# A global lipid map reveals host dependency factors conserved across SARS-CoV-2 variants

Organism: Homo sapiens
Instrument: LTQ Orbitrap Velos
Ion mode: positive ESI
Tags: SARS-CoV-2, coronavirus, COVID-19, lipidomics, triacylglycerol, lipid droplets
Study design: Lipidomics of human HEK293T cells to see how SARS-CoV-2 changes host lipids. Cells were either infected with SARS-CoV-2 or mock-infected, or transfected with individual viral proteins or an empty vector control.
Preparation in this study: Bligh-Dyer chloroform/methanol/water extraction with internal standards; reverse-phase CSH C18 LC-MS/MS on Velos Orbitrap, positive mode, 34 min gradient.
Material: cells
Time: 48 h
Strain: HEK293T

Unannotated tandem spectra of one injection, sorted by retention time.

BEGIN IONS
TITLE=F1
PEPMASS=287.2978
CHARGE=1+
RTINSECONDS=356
287.298 99
242.240 49
241.237 100
240.234 13
END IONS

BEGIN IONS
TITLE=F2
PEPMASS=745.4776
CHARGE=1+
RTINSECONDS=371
727.643 19
724.876 19
710.693 22
696.558 12
687.597 22
686.551 100
685.446 95
682.567 27
678.829 46
672.883 38
668.527 18
663.222 14
659.226 25
614.364 38
602.142 14
594.107 14
584.833 14
535.073 44
505.511 14
488.977 13
475.154 51
474.544 22
473.238 18
418.305 11
410.971 24
396.040 15
383.439 52
379.782 17
361.896 15
353.266 23
334.854 25
321.285 20
298.932 15
270.897 37
221.052 32
184.131 18
END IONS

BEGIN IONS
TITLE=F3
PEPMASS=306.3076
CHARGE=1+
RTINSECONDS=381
214.254 3
213.256 100
212.246 52
92.037 9
91.044 17
END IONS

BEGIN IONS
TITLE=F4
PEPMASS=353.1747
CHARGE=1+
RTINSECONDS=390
336.343 33
323.318 3
317.313 4
293.310 3
292.276 50
291.293 7
282.292 3
281.275 5
280.278 6
142.985 100
END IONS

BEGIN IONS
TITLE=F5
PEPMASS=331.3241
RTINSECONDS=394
331.320 40
270.271 100
269.268 41
268.266 12
END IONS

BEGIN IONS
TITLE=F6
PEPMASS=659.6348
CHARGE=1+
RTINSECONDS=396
642.486 29
626.470 12
601.317 4
599.377 6
598.405 17
593.259 11
579.991 8
577.391 23
460.453 8
449.187 4
435.260 5
392.109 4
388.289 8
365.140 6
351.334 70
331.361 58
330.282 100
329.363 71
269.240 8
251.925 5
221.082 8
END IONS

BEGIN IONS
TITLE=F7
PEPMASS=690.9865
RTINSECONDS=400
620.003 31
614.379 5
591.030 100
590.288 10
582.980 4
582.312 7
568.966 3
221.109 5
END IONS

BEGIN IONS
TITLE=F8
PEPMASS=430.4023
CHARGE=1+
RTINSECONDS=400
419.170 4
383.925 4
324.035 6
289.065 4
284.844 4
241.988 4
230.161 4
168.183 3
121.116 4
109.866 3
102.128 100
98.985 7
END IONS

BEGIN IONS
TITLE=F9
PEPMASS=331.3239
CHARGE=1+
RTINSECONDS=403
270.270 20
269.282 100
268.325 16
241.270 7
116.082 4
115.094 8
END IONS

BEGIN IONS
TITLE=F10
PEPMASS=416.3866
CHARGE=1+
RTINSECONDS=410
399.323 18
380.296 3
375.305 12
372.344 4
357.141 3
329.292 100
119.129 5
88.078 94
END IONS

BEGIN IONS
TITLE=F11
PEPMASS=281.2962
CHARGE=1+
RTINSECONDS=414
264.261 19
263.217 100
235.255 7
223.208 12
209.187 8
197.105 11
189.197 16
169.104 3
146.100 51
141.171 15
139.171 42
136.089 18
135.151 64
127.127 23
97.120 14
85.080 12
END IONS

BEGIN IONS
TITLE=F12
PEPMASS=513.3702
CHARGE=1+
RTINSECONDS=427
496.449 6
495.479 16
494.531 3
455.196 80
453.767 6
375.199 100
373.321 4
END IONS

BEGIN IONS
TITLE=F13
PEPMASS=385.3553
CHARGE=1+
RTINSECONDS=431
367.214 12
327.268 100
311.303 4
268.323 17
END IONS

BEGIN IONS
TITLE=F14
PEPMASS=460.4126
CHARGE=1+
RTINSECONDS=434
443.351 45
442.381 21
441.305 3
400.259 3
341.258 100
340.011 4
159.120 7
END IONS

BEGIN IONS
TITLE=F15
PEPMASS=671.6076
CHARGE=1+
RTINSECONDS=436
654.339 49
653.437 42
634.476 22
629.387 24
613.561 21
612.372 18
611.394 68
606.279 18
605.590 49
599.493 32
589.427 36
584.330 26
556.451 100
551.597 29
537.246 35
533.351 53
532.562 16
523.589 33
503.259 35
496.787 16
477.461 24
461.314 22
460.515 18
409.303 28
404.429 32
402.188 84
380.404 16
374.234 16
349.209 37
348.336 19
345.128 19
343.424 37
283.262 19
273.150 51
268.234 72
256.130 27
END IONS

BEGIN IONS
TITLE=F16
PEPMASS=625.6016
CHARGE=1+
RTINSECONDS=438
608.207 12
607.567 22
582.409 17
581.605 65
580.605 14
579.758 11
567.327 15
565.461 16
539.376 10
537.576 84
535.662 7
526.678 8
525.997 7
508.478 7
493.522 19
487.399 100
486.399 8
485.371 47
475.518 6
449.544 35
415.392 76
403.378 6
371.299 11
361.390 8
353.165 10
343.409 42
331.165 15
325.278 8
309.210 20
265.207 6
221.250 42
186.237 7
185.118 10
184.092 29
145.139 8
132.985 13
END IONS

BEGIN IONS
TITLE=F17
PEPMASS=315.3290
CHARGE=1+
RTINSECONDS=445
315.329 100
270.271 44
269.268 56
268.265 7
END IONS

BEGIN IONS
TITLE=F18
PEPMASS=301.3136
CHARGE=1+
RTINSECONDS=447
284.260 16
283.268 28
270.250 52
269.259 100
268.283 8
240.220 34
END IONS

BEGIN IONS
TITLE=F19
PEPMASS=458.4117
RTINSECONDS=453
458.417 8
441.292 100
291.056 24
290.112 5
289.068 18
END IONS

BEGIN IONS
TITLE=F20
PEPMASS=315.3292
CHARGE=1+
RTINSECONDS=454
315.329 100
270.271 45
269.268 27
268.267 2
END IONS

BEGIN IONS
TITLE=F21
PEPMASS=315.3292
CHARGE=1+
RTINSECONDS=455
270.216 20
269.265 100
268.292 13
END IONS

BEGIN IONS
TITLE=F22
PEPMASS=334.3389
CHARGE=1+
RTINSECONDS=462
241.254 100
240.293 44
92.046 8
91.045 17
END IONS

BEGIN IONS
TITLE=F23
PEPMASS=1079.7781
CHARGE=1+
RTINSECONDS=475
551.384 46
492.310 100
146.982 4
104.107 65
END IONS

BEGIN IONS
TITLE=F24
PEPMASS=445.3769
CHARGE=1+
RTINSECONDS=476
436.870 3
429.234 14
427.408 22
417.454 3
415.400 100
414.485 12
369.400 15
358.399 8
357.309 3
341.081 4
340.374 9
END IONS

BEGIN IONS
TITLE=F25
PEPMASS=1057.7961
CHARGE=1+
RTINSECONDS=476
529.402 100
511.391 14
184.074 72
104.107 51
END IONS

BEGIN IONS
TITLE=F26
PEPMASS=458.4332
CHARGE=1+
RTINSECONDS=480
442.017 3
441.379 100
357.434 16
315.256 4
102.133 93
END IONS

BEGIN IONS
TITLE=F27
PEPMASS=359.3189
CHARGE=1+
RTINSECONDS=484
326.376 5
298.337 6
297.337 45
282.353 6
270.336 18
269.329 86
148.105 14
147.100 25
131.095 12
130.071 28
117.089 5
116.089 44
115.095 100
102.117 3
END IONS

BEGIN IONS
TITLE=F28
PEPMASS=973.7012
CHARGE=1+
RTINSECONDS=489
912.707 3
488.166 3
487.362 100
486.732 6
469.375 27
346.307 20
END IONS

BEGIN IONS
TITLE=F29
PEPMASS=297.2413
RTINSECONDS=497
297.299 23
297.242 71
297.214 1
297.193 1
297.182 1
296.296 100
296.268 3
296.255 2
296.237 1
END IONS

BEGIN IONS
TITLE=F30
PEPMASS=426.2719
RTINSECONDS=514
331.198 9
330.194 6
303.165 5
302.163 3
226.131 4
107.077 11
106.074 71
105.070 100
END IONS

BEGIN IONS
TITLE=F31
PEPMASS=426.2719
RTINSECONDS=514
331.247 9
330.267 6
303.217 100
302.199 99
301.185 19
227.133 22
226.165 36
225.146 20
106.125 10
105.116 14
END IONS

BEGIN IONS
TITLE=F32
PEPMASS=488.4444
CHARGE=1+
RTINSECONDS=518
471.414 3
470.357 16
469.333 3
369.222 100
347.397 8
159.044 18
END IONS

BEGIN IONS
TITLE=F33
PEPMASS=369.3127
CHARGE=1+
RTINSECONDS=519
326.339 6
280.230 100
254.185 7
159.158 73
128.021 40
END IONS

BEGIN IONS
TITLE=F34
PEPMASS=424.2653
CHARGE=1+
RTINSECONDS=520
329.184 7
301.145 100
225.112 36
105.037 11
END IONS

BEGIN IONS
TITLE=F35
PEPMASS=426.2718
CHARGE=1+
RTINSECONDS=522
331.197 7
330.194 3
303.167 4
302.163 3
252.148 4
107.077 10
106.074 66
105.070 100
END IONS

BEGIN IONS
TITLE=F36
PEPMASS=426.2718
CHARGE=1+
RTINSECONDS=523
331.225 10
330.265 6
303.176 100
302.180 82
301.181 19
227.123 23
226.125 37
225.135 15
106.074 8
105.054 13
END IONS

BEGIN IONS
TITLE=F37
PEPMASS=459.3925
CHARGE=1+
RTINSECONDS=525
442.337 93
441.234 19
427.475 3
400.676 3
377.256 10
369.278 100
301.246 27
159.113 5
END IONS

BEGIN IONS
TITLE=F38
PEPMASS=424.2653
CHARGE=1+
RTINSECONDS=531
407.473 3
329.217 8
301.195 100
225.140 34
105.074 11
END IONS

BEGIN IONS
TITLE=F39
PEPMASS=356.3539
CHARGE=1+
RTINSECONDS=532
356.354 100
338.344 1
END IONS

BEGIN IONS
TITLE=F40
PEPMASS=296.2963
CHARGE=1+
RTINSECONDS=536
279.281 27
278.301 43
277.321 17
268.253 15
261.241 8
253.132 11
249.313 3
239.293 42
237.267 23
236.166 7
227.078 6
214.253 15
209.076 6
208.088 5
207.196 5
179.093 4
172.081 4
167.155 5
165.998 3
162.165 4
152.135 4
149.978 3
137.169 3
131.166 4
128.941 4
123.161 6
121.087 4
97.101 3
95.117 5
86.106 100
END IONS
